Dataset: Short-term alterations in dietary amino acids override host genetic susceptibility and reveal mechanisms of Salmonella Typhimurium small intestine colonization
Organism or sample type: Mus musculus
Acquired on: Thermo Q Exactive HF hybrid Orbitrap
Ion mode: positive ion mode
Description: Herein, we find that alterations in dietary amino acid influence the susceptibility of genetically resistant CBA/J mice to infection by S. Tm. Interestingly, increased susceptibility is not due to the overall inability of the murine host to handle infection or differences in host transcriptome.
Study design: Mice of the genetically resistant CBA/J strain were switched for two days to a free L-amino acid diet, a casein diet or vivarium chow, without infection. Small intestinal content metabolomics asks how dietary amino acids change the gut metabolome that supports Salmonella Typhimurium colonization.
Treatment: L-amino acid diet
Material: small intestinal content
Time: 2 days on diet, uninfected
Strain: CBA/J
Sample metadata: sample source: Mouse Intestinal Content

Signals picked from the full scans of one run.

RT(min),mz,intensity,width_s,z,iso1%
8.32,532.288,1.8e6,5,1,27
8.32,180.087,1.8e6,5,1,8
8.32,389.250,1.8e6,5,1,20
8.32,446.297,8.7e5,7,1,24
8.32,416.261,6.6e5,5,1,19
8.32,715.429,5.5e5,5,1,31
8.32,260.124,5.3e5,8,-,-
8.32,269.161,2.4e6,5,1,15
8.32,544.659,5.4e5,5,-,-
8.32,347.156,7.5e5,5,1,17
8.33,516.314,1.2e6,6,-,-
8.34,501.314,2.3e6,5,1,19
8.34,714.425,1.6e6,5,-,-
8.34,434.240,1.1e6,5,1,22
8.34,617.361,6.2e5,5,-,-
8.34,544.993,5.7e5,6,3,75
8.34,821.451,5.4e5,6,1,41
8.34,345.224,4.0e6,6,1,15
8.34,416.286,1.1e6,6,1,19
8.34,301.151,6.5e5,8,1,19
8.35,890.557,5.4e5,6,-,-
8.35,445.782,4.2e6,6,-,-
8.35,159.076,1.1e6,5,-,-
8.35,219.134,7.7e5,5,-,-
8.35,458.297,6.5e5,8,1,26
8.36,177.087,2.0e6,5,-,-
8.36,158.165,7.5e5,5,-,-
8.36,360.150,7.4e5,17,-,-
8.36,446.284,1.8e6,6,2,33
8.36,851.468,1.3e6,5,-,-
8.36,851.217,1.3e6,5,2,77
8.36,414.271,1.0e6,14,-,-
8.36,850.966,7.7e5,5,1,65
8.36,456.207,5.6e5,17,-,-
8.37,373.256,1.5e6,5,1,18
8.37,388.255,1.2e6,14,-,-
8.38,541.155,2.5e6,6,1,24
8.38,710.862,1.3e6,5,2,73
8.38,474.292,1.2e6,5,1,28
8.38,417.245,1.2e6,6,1,22
8.38,733.842,6.3e5,4,-,-
8.39,388.183,3.2e6,5,-,-
8.39,454.275,2.3e6,5,2,48
8.39,402.271,1.8e6,7,1,22
8.39,304.100,1.3e6,20,1,12
8.39,306.129,1.3e6,4,1,13
8.39,613.343,1.1e6,5,2,70
8.39,410.165,1.3e6,4,1,15
8.39,205.082,1.3e6,5,1,9
8.39,614.362,1.3e6,6,1,27
8.39,855.706,5.9e5,3,-,-
8.39,501.339,9.4e5,6,1,30
8.39,800.453,5.3e5,4,2,75
8.40,733.341,1.5e6,6,1,10
8.40,564.332,1.5e6,5,2,68
8.40,249.108,1.3e6,5,1,11
8.40,371.240,8.1e5,7,-,-
8.40,901.499,5.3e5,5,1,44
8.40,340.198,2.2e6,5,1,17
8.41,231.098,3.1e6,5,1,10
8.41,187.071,6.1e5,9,-,-
8.41,550.811,5.5e5,5,-,-
8.42,409.244,7.4e5,7,-,-
8.42,326.182,6.5e5,5,1,15
8.42,539.355,5.9e5,5,1,38
8.43,188.176,3.2e6,6,-,-
8.43,277.103,1.5e6,6,1,13
8.43,314.674,6.0e5,5,-,-
8.44,365.218,8.3e5,4,1,21
8.44,351.203,8.0e5,4,1,26
8.44,428.287,7.0e5,12,1,25
8.45,375.235,1.4e6,5,-,-
8.45,403.194,1.2e6,5,-,-
8.45,151.626,2.1e6,5,-,-
8.45,354.213,1.6e6,4,1,23
8.45,376.171,9.2e5,5,1,18
8.46,375.224,4.0e6,5,1,18
8.46,288.228,1.0e6,6,1,17
8.46,343.234,1.7e6,5,1,21
8.46,473.308,1.4e6,5,1,23
8.46,397.219,1.2e6,6,1,20
8.46,332.145,1.1e6,6,1,17
8.46,515.330,9.2e5,5,-,-
8.46,218.114,2.2e6,4,1,10
8.46,403.230,1.9e6,5,1,21
8.46,558.361,1.5e6,5,-,-
8.46,333.140,1.1e6,5,-,-
8.46,590.333,9.4e5,6,-,-
8.47,400.771,2.8e6,5,2,38
8.47,258.169,6.8e5,4,-,-
8.47,248.124,2.2e6,4,1,12
8.47,391.182,6.9e5,5,-,-
8.48,389.239,2.1e6,6,-,-
8.48,310.095,1.8e6,4,-,-
8.48,842.133,7.4e5,3,1,20
8.48,589.356,2.5e6,5,1,28
8.48,480.616,9.4e5,7,-,-
8.48,610.792,9.3e5,5,2,65
8.48,898.464,6.1e5,5,3,146
8.49,235.101,1.2e6,14,-,-
8.49,527.264,6.3e5,4,-,-
8.49,374.579,6.4e5,6,3,36
8.49,474.267,5.6e5,6,1,24
8.49,517.816,7.5e5,3,1,25
8.49,216.087,6.3e5,10,-,-
8.49,842.467,6.2e5,4,-,-
8.50,427.914,3.3e6,4,3,91
8.50,361.244,2.5e6,5,1,20
8.50,246.097,2.5e6,7,-,-
8.50,402.246,1.8e6,5,-,-
8.50,480.282,1.2e6,5,-,-
8.50,692.895,6.4e5,5,1,42
8.50,715.410,4.0e6,4,1,35
8.50,204.098,1.7e6,4,1,8
8.50,356.193,1.4e6,7,1,26
8.50,287.135,1.0e6,5,1,15
8.50,659.336,1.0e6,11,-,-
8.50,561.867,9.1e5,5,2,36
8.50,841.798,6.4e5,6,-,-
8.51,416.261,1.3e6,5,1,21
8.51,284.122,1.2e6,8,-,-
8.51,332.156,7.4e5,5,-,-
8.51,982.796,6.0e5,7,-,-
8.51,825.962,5.5e5,4,1,66
8.52,253.111,1.4e6,14,1,15
8.52,476.161,1.2e6,5,1,22
8.52,382.688,6.8e5,4,2,42
8.52,823.329,5.4e5,5,-,-
8.52,348.140,2.6e6,5,-,-
8.52,346.253,1.2e6,5,-,-
8.53,428.583,7.1e5,4,3,42
8.53,276.119,1.4e6,4,1,18
8.53,361.172,5.8e5,8,-,-
8.53,417.246,3.8e6,4,-,-
8.53,363.187,2.7e6,5,-,-
8.54,278.135,8.5e5,7,1,19
8.54,322.161,7.3e5,4,-,-
8.55,312.167,7.2e5,8,-,-
8.55,343.252,6.3e5,4,-,-
8.55,317.218,3.7e6,8,1,18
8.55,400.909,2.8e6,5,-,-
8.55,418.249,6.1e5,5,-,-
8.55,398.203,6.0e5,5,-,-
8.55,844.461,5.8e5,4,3,117
8.56,389.251,1.1e6,5,-,-
8.56,488.283,1.0e6,4,1,24
8.56,601.862,6.9e5,6,2,94
8.56,480.245,5.3e5,5,-,-
8.56,548.283,1.3e6,5,-,-
8.56,410.227,1.3e6,4,2,45
8.56,485.285,8.3e5,6,-,-
8.57,345.224,2.0e6,5,-,-
8.57,254.150,1.2e6,5,-,-
8.57,446.297,7.6e5,6,-,-
8.57,305.145,6.2e5,6,-,-
8.57,521.341,5.4e5,4,-,-
8.58,520.839,9.4e5,5,-,-
8.59,458.297,8.7e5,10,-,-
8.59,581.162,7.1e5,10,-,-
8.59,353.229,6.4e5,4,2,31
8.59,474.942,9.1e5,5,-,-
8.59,383.204,7.8e5,6,-,-
8.60,384.188,2.5e6,5,1,18
8.60,278.153,1.9e6,5,1,11
8.60,480.803,1.2e6,5,2,52
8.60,326.182,8.7e5,5,-,-
8.60,584.815,6.1e5,4,2,52
8.60,306.129,5.9e5,5,-,-
8.60,517.310,5.9e5,7,-,-
8.60,554.810,5.8e5,6,-,-
8.60,306.159,3.0e6,5,-,-
8.60,288.228,1.1e6,5,1,18
8.60,878.444,9.8e5,5,1,27
8.60,490.287,8.3e5,5,1,24
8.60,455.225,6.1e5,7,1,25
8.61,464.248,8.7e5,6,-,-
8.61,163.071,7.9e5,4,-,-
8.61,475.276,6.1e5,6,3,56
8.62,401.737,3.3e6,4,2,35
8.62,877.441,2.1e6,6,-,-
8.62,585.330,2.7e6,4,2,54
8.62,207.098,1.2e6,5,-,-
8.62,554.308,1.0e6,5,1,26
8.62,604.366,9.1e5,5,1,32
8.62,471.293,8.8e5,6,1,20
8.62,799.358,6.0e5,3,-,-
8.62,472.277,5.4e5,6,1,33
8.63,802.467,2.3e6,5,1,42
8.63,446.261,1.5e6,6,-,-
8.63,912.451,7.5e5,5,1,58
8.63,428.262,7.1e5,6,-,-
8.63,730.384,6.7e5,6,2,45
8.63,513.294,1.7e6,5,-,-
8.63,1028.263,7.5e5,6,3,167
8.63,659.409,5.5e5,4,1,35
8.63,74.096,3.4e6,42,-,-
8.63,331.161,6.3e5,8,-,-
8.63,670.378,5.9e5,5,2,70
8.63,586.332,5.3e5,7,-,-
8.64,170.092,2.2e6,8,1,8
